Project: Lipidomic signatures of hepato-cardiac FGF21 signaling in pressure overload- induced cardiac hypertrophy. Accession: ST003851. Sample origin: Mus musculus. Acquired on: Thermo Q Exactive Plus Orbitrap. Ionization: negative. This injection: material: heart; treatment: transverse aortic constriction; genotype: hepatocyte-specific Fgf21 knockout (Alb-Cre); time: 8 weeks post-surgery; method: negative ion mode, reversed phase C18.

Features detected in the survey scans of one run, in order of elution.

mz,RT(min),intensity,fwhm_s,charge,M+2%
474.2864,9.58,9.7e4,21,-,-
573.0374,9.58,6.4e4,17,-,-
174.8598,9.60,3.8e5,16,-,-
182.8605,9.60,2.1e5,17,-,-
567.0283,9.60,6.7e4,29,-,-
571.0414,9.60,6.7e4,12,-,-
687.0479,9.60,6.6e4,7,-,-
431.0158,9.60,6.4e4,14,-,-
650.4464,9.61,1.3e5,5,1,-
180.8549,9.61,1.3e5,17,-,-
1326.0714,9.61,8.8e4,6,-,-
900.4865,9.61,8.5e4,8,-,-
623.0541,9.61,7.6e4,10,-,-
519.0269,9.61,6.7e4,32,-,-
293.1794,9.61,6.6e4,9,-,-
924.4768,9.62,3.6e5,15,1,-
780.5547,9.62,3.2e5,9,1,-
473.2829,9.62,2.8e5,21,-,-
326.1882,9.62,2.3e5,90,-,-
550.5213,9.62,1.9e5,8,1,-
582.5304,9.62,1.3e5,21,-,-
726.4016,9.62,1.3e5,8,-,-
211.8492,9.62,1.2e5,17,-,-
208.8483,9.62,1.1e5,14,-,-
194.9878,9.62,6.7e4,20,-,-
639.0663,9.62,6.6e4,15,-,-
1007.8986,9.62,6.6e4,18,-,-
211.8462,9.62,6.5e4,17,-,-
212.8486,9.63,2.8e5,19,-,-
586.4978,9.63,1.6e5,8,-,-
214.8507,9.63,1.3e5,14,-,-
550.5115,9.63,1.2e5,7,-,-
727.4034,9.63,1.1e5,6,-,-
724.4014,9.63,9.7e4,3,-,-
709.6475,9.63,8.1e4,23,-,-
353.2010,9.63,7.1e4,23,-,-
665.0447,9.63,6.9e4,18,-,-
527.0349,9.63,6.7e4,26,-,-
509.0245,9.63,6.2e4,40,-,-
728.4022,9.65,1.8e5,9,-,-
722.4024,9.65,7.9e4,8,1,-
904.4814,9.65,7.6e4,10,-,-
730.4037,9.65,7.6e4,6,-,-
365.0248,9.65,7.2e4,120,-,-
1086.7230,9.65,6.8e4,9,-,-
742.6329,9.65,5.7e4,32,-,-
159.9744,9.66,2.6e5,136,-,-
725.4021,9.66,1.3e5,9,-,-
1245.7072,9.66,6.9e4,5,-,-
591.0477,9.66,6.5e4,17,-,-
765.5860,9.68,2.2e5,26,1,-
1131.7298,9.68,8.4e4,5,1,-
161.9124,9.71,1.1e5,57,-,-
953.4853,9.71,9.2e4,10,1,-
628.5532,9.71,7.3e4,8,-,-
267.0064,9.71,6.5e4,32,-,-
289.0118,9.71,6.2e4,60,-,-
243.9529,9.73,8.3e4,44,-,-
330.8576,9.75,2.4e5,13,-,-
230.9882,9.77,5.9e4,9,-,-
212.9973,9.78,6.0e4,13,-,-
1235.8009,9.82,2.0e5,8,1,31
792.6041,9.82,7.7e4,20,-,-
212.9102,9.83,1.4e5,48,-,-
274.8961,9.83,7.6e4,46,-,-
244.9169,9.84,6.1e4,76,-,-
184.8630,9.86,7.7e4,22,-,-
206.9720,9.86,6.2e4,42,-,-
183.8551,9.86,5.9e4,49,-,-
200.8505,9.88,1.8e5,35,-,-
227.9067,9.88,1.8e5,34,-,-
894.6251,9.88,1.4e5,12,1,-
879.5967,9.88,1.2e5,40,-,-
675.5174,9.88,9.7e4,10,-,-
209.8799,9.88,7.6e4,52,-,-
247.8923,9.89,1.3e5,17,-,-
674.5139,9.92,2.2e5,12,-,-
804.5774,9.92,1.0e5,26,-,-
780.5560,9.95,3.3e5,12,1,16
178.8577,9.95,1.2e5,6,-,-
341.8849,9.95,9.2e4,36,-,-
349.8173,9.95,8.6e4,39,-,-
173.8813,9.95,6.2e4,34,-,-
183.9162,9.96,2.0e5,42,-,-
171.8842,9.96,1.9e5,34,-,-
190.8584,9.96,7.8e4,38,-,-
236.8415,9.96,7.1e4,30,-,-
376.8363,9.98,9.2e4,32,-,-
752.5615,9.99,2.4e5,10,1,-
906.6248,9.99,1.4e5,18,-,-
876.4871,9.99,5.9e4,11,-,-
192.8555,9.99,5.8e4,35,-,-
216.8532,10.01,1.7e5,42,-,-
259.9011,10.01,7.6e4,45,-,-
925.4919,10.01,7.0e4,11,-,-
203.8774,10.02,6.9e4,46,-,-
242.8164,10.02,5.8e4,41,-,-
258.9009,10.03,3.5e5,43,-,-
217.8777,10.03,3.3e5,32,-,-
359.8462,10.03,1.2e5,41,-,-
219.8748,10.03,1.2e5,33,-,-
926.4927,10.03,7.3e4,3,-,-
815.6017,10.05,8.2e4,16,-,-
178.8577,10.06,1.4e5,4,-,-
176.8584,10.06,7.6e4,7,-,-
435.0277,10.06,5.7e4,14,-,-
338.8582,10.07,2.5e5,43,-,-
198.8636,10.07,2.1e5,44,-,-
367.0041,10.07,5.9e4,20,-,-
814.5982,10.08,1.8e5,15,-,-
241.8252,10.08,9.3e4,42,-,-
840.6128,10.09,2.4e5,18,1,-
240.9113,10.09,9.1e4,43,-,-
205.8770,10.10,1.1e5,56,-,-
337.8562,10.10,8.3e4,43,-,-
501.0365,10.10,6.2e4,43,-,-
178.8577,10.11,1.6e5,3,-,-
941.4855,10.12,2.1e5,10,1,23
892.4817,10.12,1.5e5,11,1,-
202.8564,10.12,1.2e5,43,-,-
210.8479,10.12,1.0e5,6,-,-
860.5440,10.12,8.1e4,13,1,-
204.8782,10.14,1.1e5,84,-,-
940.4869,10.14,1.1e5,12,-,-
302.8654,10.14,1.0e5,45,-,-
306.8683,10.14,5.9e4,35,-,-
391.0025,10.14,5.7e4,163,-,-
208.8484,10.15,6.2e4,27,-,-
247.8238,10.16,1.3e5,41,-,-
245.8160,10.16,7.4e4,44,-,-
301.8665,10.17,1.1e5,36,-,-
206.8784,10.17,7.1e4,44,-,-
176.8583,10.17,7.1e4,25,-,-
300.8658,10.17,6.4e4,41,-,-
867.6326,10.17,6.4e4,12,-,-
403.0215,10.17,6.2e4,40,-,-
178.8577,10.19,1.3e5,5,-,-
730.5405,10.19,9.5e4,19,-,-
298.8675,10.19,8.9e4,39,-,-
846.6151,10.19,6.3e4,15,-,-
330.8577,10.20,3.3e5,34,-,-
265.0107,10.20,6.5e4,114,-,-
244.8291,10.20,6.3e4,41,-,-
304.8662,10.22,1.3e5,48,-,-
818.5719,10.22,1.1e5,10,1,-
746.5508,10.22,8.7e4,9,-,-
866.6294,10.22,8.0e4,17,-,-
844.6102,10.23,3.4e5,13,1,-
335.8568,10.23,2.7e5,46,-,-
702.5361,10.23,1.6e5,12,-,-
178.8577,10.23,1.5e5,6,-,-
332.8561,10.24,2.3e5,42,-,-
232.9296,10.24,6.7e4,91,-,-
156.8970,10.24,6.4e4,39,-,-
197.8558,10.26,8.5e4,39,-,-
230.9882,10.26,6.5e4,12,-,-
453.0183,10.26,5.7e4,68,-,-
898.4764,10.30,1.1e5,10,-,-
818.5331,10.30,1.0e5,10,-,-
850.4709,10.31,2.1e5,12,1,-
178.8578,10.32,1.7e5,14,-,-
164.9957,10.32,5.9e4,147,-,-
899.4750,10.34,2.7e5,10,1,19
215.8454,10.35,7.2e4,50,-,-
756.5558,10.37,6.0e4,19,-,-
196.8781,10.39,6.3e4,97,-,-
729.6163,10.40,1.5e5,28,-,-
726.6462,10.40,6.8e4,20,-,-
745.6114,10.41,3.1e5,22,-,-
839.6196,10.41,1.9e5,20,-,-
161.8883,10.41,1.0e5,46,-,-
176.0706,10.41,5.8e4,110,-,-
806.6385,10.42,2.3e5,12,-,-
162.8873,10.42,9.1e4,63,-,-
821.6230,10.42,8.2e4,14,-,-
293.1797,10.42,6.6e4,48,-,-
829.6454,10.43,2.4e5,14,-,-
861.5947,10.43,1.5e5,21,1,-
743.6113,10.43,1.4e5,12,-,-
473.2830,10.43,1.2e5,22,1,-
1142.8477,10.43,8.0e4,22,-,-
1027.8675,10.43,5.8e4,31,1,-
788.5612,10.44,2.4e5,15,1,-
925.4908,10.44,2.0e5,9,1,-
725.6426,10.44,1.4e5,21,-,-
746.6156,10.44,1.4e5,18,-,-
951.5604,10.44,9.7e4,14,-,-
871.6169,10.44,8.3e4,14,-,-
742.6328,10.44,7.7e4,17,-,-
775.5144,10.44,7.2e4,9,-,-
820.6195,10.46,1.8e5,11,-,-
917.6075,10.46,1.8e5,12,1,-
763.6046,10.46,1.2e5,24,-,-
840.6231,10.46,9.9e4,21,-,-
198.9410,10.47,3.4e5,159,-,-
843.5935,10.47,2.7e5,54,1,18
952.5594,10.47,1.6e5,12,1,-
876.4868,10.47,1.2e5,10,1,-
908.6310,10.47,1.0e5,13,-,-
793.6008,10.47,8.5e4,8,-,-
